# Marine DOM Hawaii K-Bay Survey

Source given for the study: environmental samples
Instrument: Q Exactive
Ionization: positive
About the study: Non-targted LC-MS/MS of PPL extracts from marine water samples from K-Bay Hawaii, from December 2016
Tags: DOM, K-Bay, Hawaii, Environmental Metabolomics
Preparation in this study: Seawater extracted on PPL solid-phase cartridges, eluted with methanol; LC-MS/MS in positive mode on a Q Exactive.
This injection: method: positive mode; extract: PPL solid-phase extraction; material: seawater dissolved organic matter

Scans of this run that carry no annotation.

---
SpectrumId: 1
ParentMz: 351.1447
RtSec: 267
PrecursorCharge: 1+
data:
- Mz: 86.0965
  intensity: 8
- Mz: 119.0855
  intensity: 9
- Mz: 133.1013
  intensity: 7
- Mz: 157.1011
  intensity: 11
- Mz: 159.1171
  intensity: 8
- Mz: 161.0959
  intensity: 8
- Mz: 171.1171
  intensity: 9
- Mz: 173.0950
  intensity: 9
- Mz: 177.0911
  intensity: 8
- Mz: 185.0962
  intensity: 12
- Mz: 187.1118
  intensity: 9
- Mz: 189.0910
  intensity: 9
- Mz: 199.1123
  intensity: 9
- Mz: 203.1069
  intensity: 10
- Mz: 215.1068
  intensity: 8
- Mz: 227.1071
  intensity: 11
- Mz: 229.1232
  intensity: 8
- Mz: 241.1217
  intensity: 11
- Mz: 243.1373
  intensity: 9
- Mz: 245.1166
  intensity: 10
- Mz: 259.1316
  intensity: 11
- Mz: 269.1179
  intensity: 11
- Mz: 271.1325
  intensity: 8
- Mz: 273.1115
  intensity: 9
- Mz: 287.1281
  intensity: 21
- Mz: 288.1265
  intensity: 12
- Mz: 289.1440
  intensity: 9
- Mz: 305.1390
  intensity: 15
- Mz: 306.1347
  intensity: 14
- Mz: 315.1230
  intensity: 11
- Mz: 320.1145
  intensity: 8
- Mz: 333.1354
  intensity: 23
- Mz: 334.1302
  intensity: 24
- Mz: 334.1676
  intensity: 12
- Mz: 335.1515
  intensity: 11
- Mz: 351.1432
  intensity: 100

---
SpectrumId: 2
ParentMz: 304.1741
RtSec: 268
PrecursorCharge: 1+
data:
- Mz: 83.0494
  intensity: 33
- Mz: 89.0598
  intensity: 52
- Mz: 93.0700
  intensity: 34
- Mz: 111.0445
  intensity: 47
- Mz: 113.0598
  intensity: 36
- Mz: 119.0856
  intensity: 32
- Mz: 121.0649
  intensity: 33
- Mz: 123.0804
  intensity: 40
- Mz: 133.1012
  intensity: 31
- Mz: 135.0805
  intensity: 38
- Mz: 136.0757
  intensity: 50
- Mz: 137.0599
  intensity: 39
- Mz: 145.1014
  intensity: 45
- Mz: 151.0750
  intensity: 56
- Mz: 157.1011
  intensity: 33
- Mz: 163.0757
  intensity: 47
- Mz: 164.0702
  intensity: 57
- Mz: 167.0706
  intensity: 40
- Mz: 171.1170
  intensity: 36
- Mz: 173.0964
  intensity: 34
- Mz: 181.0853
  intensity: 50
- Mz: 185.0966
  intensity: 31
- Mz: 187.1119
  intensity: 39
- Mz: 199.1127
  intensity: 47
- Mz: 205.1229
  intensity: 35
- Mz: 209.0813
  intensity: 64
- Mz: 213.1279
  intensity: 38
- Mz: 223.0967
  intensity: 100
- Mz: 233.1171
  intensity: 51
- Mz: 241.1226
  intensity: 38
- Mz: 251.1282
  intensity: 57
- Mz: 259.1363
  intensity: 42
- Mz: 269.1387
  intensity: 36
- Mz: 273.1239
  intensity: 75
- Mz: 287.0998
  intensity: 36
- Mz: 287.1316
  intensity: 65

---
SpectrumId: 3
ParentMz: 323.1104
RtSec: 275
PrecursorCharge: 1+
data:
- Mz: 109.0649
  intensity: 2
- Mz: 119.0855
  intensity: 2
- Mz: 131.0855
  intensity: 2
- Mz: 145.1009
  intensity: 3
- Mz: 157.1014
  intensity: 2
- Mz: 159.0807
  intensity: 3
- Mz: 159.1170
  intensity: 3
- Mz: 161.0963
  intensity: 3
- Mz: 171.1167
  intensity: 3
- Mz: 173.0956
  intensity: 3
- Mz: 185.0960
  intensity: 3
- Mz: 187.1118
  intensity: 3
- Mz: 189.0909
  intensity: 3
- Mz: 199.1119
  intensity: 3
- Mz: 201.0903
  intensity: 3
- Mz: 203.1066
  intensity: 3
- Mz: 213.1277
  intensity: 2
- Mz: 217.0863
  intensity: 3
- Mz: 217.1229
  intensity: 3
- Mz: 231.1007
  intensity: 3
- Mz: 231.1380
  intensity: 2
- Mz: 256.1913
  intensity: 3
- Mz: 259.1329
  intensity: 2
- Mz: 260.1307
  intensity: 3
- Mz: 277.1115
  intensity: 2
- Mz: 277.1444
  intensity: 3
- Mz: 278.1406
  intensity: 3
- Mz: 287.1283
  intensity: 3
- Mz: 288.1255
  intensity: 2
- Mz: 291.1350
  intensity: 4
- Mz: 292.1173
  intensity: 2
- Mz: 305.1018
  intensity: 3
- Mz: 305.1405
  intensity: 5
- Mz: 306.1348
  intensity: 7
- Mz: 307.1250
  intensity: 3
- Mz: 323.1103
  intensity: 100

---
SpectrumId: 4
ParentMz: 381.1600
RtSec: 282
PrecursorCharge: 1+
data:
- Mz: 109.0650
  intensity: 43
- Mz: 119.0853
  intensity: 36
- Mz: 145.1013
  intensity: 34
- Mz: 171.1167
  intensity: 36
- Mz: 173.0964
  intensity: 49
- Mz: 187.1114
  intensity: 39
- Mz: 199.1118
  intensity: 41
- Mz: 201.0910
  intensity: 38
- Mz: 211.1117
  intensity: 43
- Mz: 213.1272
  intensity: 39
- Mz: 215.1078
  intensity: 46
- Mz: 229.0858
  intensity: 33
- Mz: 229.1232
  intensity: 51
- Mz: 239.1067
  intensity: 32
- Mz: 243.1007
  intensity: 43
- Mz: 245.1177
  intensity: 39
- Mz: 257.1169
  intensity: 50
- Mz: 271.1325
  intensity: 54
- Mz: 275.1275
  intensity: 35
- Mz: 283.1319
  intensity: 31
- Mz: 299.1278
  intensity: 65
- Mz: 301.1073
  intensity: 36
- Mz: 301.1431
  intensity: 57
- Mz: 303.1203
  intensity: 41
- Mz: 317.1388
  intensity: 84
- Mz: 319.1544
  intensity: 47
- Mz: 329.1384
  intensity: 38
- Mz: 335.1493
  intensity: 44
- Mz: 345.1336
  intensity: 77
- Mz: 346.1318
  intensity: 37
- Mz: 347.1120
  intensity: 36
- Mz: 347.1488
  intensity: 73
- Mz: 363.1449
  intensity: 100
- Mz: 364.1401
  intensity: 81
- Mz: 365.1193
  intensity: 36
- Mz: 365.1628
  intensity: 68

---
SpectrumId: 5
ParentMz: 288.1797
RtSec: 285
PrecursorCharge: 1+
data:
- Mz: 81.0702
  intensity: 39
- Mz: 85.0649
  intensity: 42
- Mz: 95.0493
  intensity: 51
- Mz: 99.0441
  intensity: 31
- Mz: 107.0856
  intensity: 28
- Mz: 109.0649
  intensity: 57
- Mz: 111.0440
  intensity: 52
- Mz: 113.0598
  intensity: 78
- Mz: 123.0443
  intensity: 44
- Mz: 127.0755
  intensity: 48
- Mz: 135.0806
  intensity: 36
- Mz: 147.0807
  intensity: 34
- Mz: 151.0753
  intensity: 34
- Mz: 153.0913
  intensity: 29
- Mz: 157.1014
  intensity: 32
- Mz: 159.0654
  intensity: 44
- Mz: 165.0911
  intensity: 39
- Mz: 171.1167
  intensity: 32
- Mz: 175.1119
  intensity: 28
- Mz: 179.1068
  intensity: 35
- Mz: 193.0868
  intensity: 70
- Mz: 199.1112
  intensity: 34
- Mz: 207.1023
  intensity: 55
- Mz: 211.0968
  intensity: 44
- Mz: 217.1223
  intensity: 68
- Mz: 219.0901
  intensity: 42
- Mz: 221.0803
  intensity: 53
- Mz: 225.1113
  intensity: 83
- Mz: 235.0969
  intensity: 34
- Mz: 235.1329
  intensity: 92
- Mz: 239.0920
  intensity: 35
- Mz: 247.0853
  intensity: 36
- Mz: 253.1068
  intensity: 100
- Mz: 253.1437
  intensity: 71
- Mz: 256.1925
  intensity: 35
- Mz: 271.1176
  intensity: 96

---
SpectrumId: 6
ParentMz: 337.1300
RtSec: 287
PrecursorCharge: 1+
data:
- Mz: 93.0698
  intensity: 4
- Mz: 109.0650
  intensity: 4
- Mz: 145.1011
  intensity: 4
- Mz: 157.1014
  intensity: 5
- Mz: 159.1170
  intensity: 4
- Mz: 161.0960
  intensity: 4
- Mz: 171.1169
  intensity: 5
- Mz: 173.0961
  intensity: 4
- Mz: 187.1117
  intensity: 5
- Mz: 189.0913
  intensity: 4
- Mz: 203.1062
  intensity: 5
- Mz: 213.1272
  intensity: 5
- Mz: 215.1062
  intensity: 4
- Mz: 217.1233
  intensity: 3
- Mz: 227.1077
  intensity: 5
- Mz: 229.1234
  intensity: 4
- Mz: 231.1019
  intensity: 4
- Mz: 231.1376
  intensity: 4
- Mz: 245.1164
  intensity: 5
- Mz: 257.1187
  intensity: 4
- Mz: 259.1329
  intensity: 3
- Mz: 273.1125
  intensity: 6
- Mz: 273.1470
  intensity: 5
- Mz: 275.1269
  intensity: 6
- Mz: 291.1231
  intensity: 5
- Mz: 292.1201
  intensity: 3
- Mz: 301.1075
  intensity: 3
- Mz: 301.1429
  intensity: 5
- Mz: 303.1225
  intensity: 5
- Mz: 315.1165
  intensity: 4
- Mz: 319.1206
  intensity: 7
- Mz: 319.1506
  intensity: 7
- Mz: 320.1138
  intensity: 5
- Mz: 320.1511
  intensity: 8
- Mz: 321.1333
  intensity: 7
- Mz: 337.1258
  intensity: 100

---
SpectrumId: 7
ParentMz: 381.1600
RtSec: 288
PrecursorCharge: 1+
data:
- Mz: 83.0495
  intensity: 39
- Mz: 89.0598
  intensity: 79
- Mz: 157.1009
  intensity: 39
- Mz: 173.0963
  intensity: 40
- Mz: 187.1119
  intensity: 50
- Mz: 201.0910
  intensity: 44
- Mz: 213.1279
  intensity: 51
- Mz: 215.1070
  intensity: 46
- Mz: 229.1227
  intensity: 53
- Mz: 243.1381
  intensity: 42
- Mz: 253.1243
  intensity: 39
- Mz: 255.1383
  intensity: 44
- Mz: 257.1171
  intensity: 55
- Mz: 257.1527
  intensity: 38
- Mz: 271.1325
  intensity: 67
- Mz: 273.1137
  intensity: 38
- Mz: 273.1484
  intensity: 38
- Mz: 275.1276
  intensity: 41
- Mz: 283.1321
  intensity: 38
- Mz: 299.1272
  intensity: 52
- Mz: 301.1432
  intensity: 73
- Mz: 303.1230
  intensity: 39
- Mz: 317.1386
  intensity: 79
- Mz: 318.1374
  intensity: 41
- Mz: 319.1178
  intensity: 48
- Mz: 319.1546
  intensity: 42
- Mz: 329.1380
  intensity: 53
- Mz: 335.1495
  intensity: 37
- Mz: 345.1334
  intensity: 42
- Mz: 346.1318
  intensity: 43
- Mz: 347.1121
  intensity: 51
- Mz: 347.1497
  intensity: 100
- Mz: 363.1428
  intensity: 93
- Mz: 364.1375
  intensity: 54
- Mz: 365.1199
  intensity: 69
- Mz: 365.1625
  intensity: 69

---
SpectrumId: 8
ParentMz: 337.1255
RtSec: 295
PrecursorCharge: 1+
data:
- Mz: 107.0859
  intensity: 3
- Mz: 119.0856
  intensity: 4
- Mz: 125.0598
  intensity: 3
- Mz: 135.0804
  intensity: 3
- Mz: 145.1012
  intensity: 3
- Mz: 157.1016
  intensity: 4
- Mz: 159.1165
  intensity: 3
- Mz: 171.1171
  intensity: 4
- Mz: 173.0962
  intensity: 3
- Mz: 175.0755
  intensity: 3
- Mz: 175.1122
  intensity: 3
- Mz: 185.0961
  intensity: 3
- Mz: 185.1329
  intensity: 3
- Mz: 203.1063
  intensity: 3
- Mz: 215.1075
  intensity: 4
- Mz: 217.1228
  intensity: 3
- Mz: 229.1228
  intensity: 3
- Mz: 231.1377
  intensity: 4
- Mz: 245.1174
  intensity: 4
- Mz: 259.1328
  intensity: 3
- Mz: 273.1162
  intensity: 4
- Mz: 273.1477
  intensity: 5
- Mz: 275.1283
  intensity: 3
- Mz: 291.1227
  intensity: 4
- Mz: 292.1564
  intensity: 3
- Mz: 301.1068
  intensity: 3
- Mz: 301.1434
  intensity: 5
- Mz: 302.1416
  intensity: 3
- Mz: 305.0982
  intensity: 3
- Mz: 315.1164
  intensity: 6
- Mz: 319.1172
  intensity: 6
- Mz: 319.1551
  intensity: 7
- Mz: 320.1148
  intensity: 3
- Mz: 320.1520
  intensity: 7
- Mz: 321.1340
  intensity: 3
- Mz: 337.1259
  intensity: 100

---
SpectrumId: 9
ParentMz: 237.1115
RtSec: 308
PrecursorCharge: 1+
data:
- Mz: 91.0543
  intensity: 4
- Mz: 117.0699
  intensity: 13
- Mz: 121.0648
  intensity: 9
- Mz: 131.0857
  intensity: 9
- Mz: 133.0648
  intensity: 4
- Mz: 135.0805
  intensity: 7
- Mz: 149.0963
  intensity: 11
- Mz: 159.0807
  intensity: 13
- Mz: 163.0756
  intensity: 24
- Mz: 177.0911
  intensity: 100
- Mz: 178.0950
  intensity: 14
- Mz: 187.0752
  intensity: 5
- Mz: 191.1065
  intensity: 5
- Mz: 193.0859
  intensity: 5
- Mz: 205.0860
  intensity: 68
- Mz: 206.0896
  intensity: 11
- Mz: 219.1014
  intensity: 5
- Mz: 237.1104
  intensity: 59

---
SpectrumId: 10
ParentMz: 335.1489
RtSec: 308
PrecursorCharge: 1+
data:
- Mz: 81.0701
  intensity: 3
- Mz: 95.0855
  intensity: 2
- Mz: 101.0596
  intensity: 2
- Mz: 109.0646
  intensity: 2
- Mz: 111.0440
  intensity: 3
- Mz: 119.0854
  intensity: 3
- Mz: 123.0802
  intensity: 3
- Mz: 137.0596
  intensity: 2
- Mz: 137.0961
  intensity: 3
- Mz: 143.0853
  intensity: 2
- Mz: 145.1011
  intensity: 2
- Mz: 157.1008
  intensity: 3
- Mz: 159.0804
  intensity: 2
- Mz: 159.1169
  intensity: 2
- Mz: 161.0962
  intensity: 2
- Mz: 163.0751
  intensity: 2
- Mz: 165.0912
  intensity: 5
- Mz: 171.1169
  intensity: 3
- Mz: 183.1012
  intensity: 3
- Mz: 197.0954
  intensity: 2
- Mz: 201.1116
  intensity: 2
- Mz: 215.1076
  intensity: 3
- Mz: 225.1273
  intensity: 2
- Mz: 229.1224
  intensity: 4
- Mz: 243.1372
  intensity: 4
- Mz: 253.1222
  intensity: 2
- Mz: 271.1326
  intensity: 4
- Mz: 275.1281
  intensity: 2
- Mz: 287.1388
  intensity: 5
- Mz: 289.1428
  intensity: 5
- Mz: 299.1266
  intensity: 3
- Mz: 303.1694
  intensity: 4
- Mz: 317.1003
  intensity: 2
- Mz: 317.1387
  intensity: 5
- Mz: 318.1363
  intensity: 4
- Mz: 335.1464
  intensity: 100

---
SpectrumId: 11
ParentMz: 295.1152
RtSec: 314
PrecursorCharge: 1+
data:
- Mz: 83.0493
  intensity: 2
- Mz: 93.0700
  intensity: 2
- Mz: 95.0491
  intensity: 2
- Mz: 97.0649
  intensity: 2
- Mz: 101.0598
  intensity: 3
- Mz: 107.0855
  intensity: 2
- Mz: 109.0649
  intensity: 2
- Mz: 119.0856
  intensity: 3
- Mz: 123.0807
  intensity: 3
- Mz: 131.0856
  intensity: 2
- Mz: 133.1009
  intensity: 2
- Mz: 137.0960
  intensity: 2
- Mz: 145.1013
  intensity: 2
- Mz: 147.1170
  intensity: 2
- Mz: 149.0964
  intensity: 2
- Mz: 159.1168
  intensity: 2
- Mz: 161.0963
  intensity: 3
- Mz: 163.0754
  intensity: 2
- Mz: 175.1117
  intensity: 2
- Mz: 189.0913
  intensity: 2
- Mz: 189.1278
  intensity: 2
- Mz: 197.1171
  intensity: 2
- Mz: 203.1069
  intensity: 3
- Mz: 217.1229
  intensity: 2
- Mz: 231.1391
  intensity: 3
- Mz: 233.1514
  intensity: 2
- Mz: 235.0963
  intensity: 2
- Mz: 249.1127
  intensity: 2
- Mz: 249.1488
  intensity: 2
- Mz: 251.1249
  intensity: 2
- Mz: 259.1328
  intensity: 3
- Mz: 263.0893
  intensity: 2
- Mz: 277.1073
  intensity: 2
- Mz: 277.1440
  intensity: 5
- Mz: 278.1408
  intensity: 3
- Mz: 295.1153
  intensity: 100

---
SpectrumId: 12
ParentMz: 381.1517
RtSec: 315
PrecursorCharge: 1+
data:
- Mz: 121.1016
  intensity: 13
- Mz: 145.1014
  intensity: 16
- Mz: 157.1013
  intensity: 16
- Mz: 171.1168
  intensity: 15
- Mz: 173.0961
  intensity: 16
- Mz: 187.1111
  intensity: 13
- Mz: 189.0907
  intensity: 13
- Mz: 199.1122
  intensity: 15
- Mz: 213.1273
  intensity: 13
- Mz: 215.1079
  intensity: 15
- Mz: 217.1235
  intensity: 13
- Mz: 225.1279
  intensity: 14
- Mz: 229.1224
  intensity: 17
- Mz: 243.1384
  intensity: 13
- Mz: 255.1389
  intensity: 14
- Mz: 257.1165
  intensity: 17
- Mz: 271.1327
  intensity: 19
- Mz: 273.1483
  intensity: 20
- Mz: 275.1285
  intensity: 13
- Mz: 283.1339
  intensity: 13
- Mz: 299.1275
  intensity: 17
- Mz: 301.1431
  intensity: 30
- Mz: 303.1233
  intensity: 13
- Mz: 317.1381
  intensity: 22
- Mz: 319.1540
  intensity: 24
- Mz: 327.1223
  intensity: 12
- Mz: 329.1379
  intensity: 19
- Mz: 335.1492
  intensity: 17
- Mz: 345.1329
  intensity: 21
- Mz: 347.1119
  intensity: 17
- Mz: 347.1497
  intensity: 37
- Mz: 363.1445
  intensity: 30
- Mz: 363.1840
  intensity: 14
- Mz: 364.1377
  intensity: 13
- Mz: 365.1606
  intensity: 34
- Mz: 381.1524
  intensity: 100
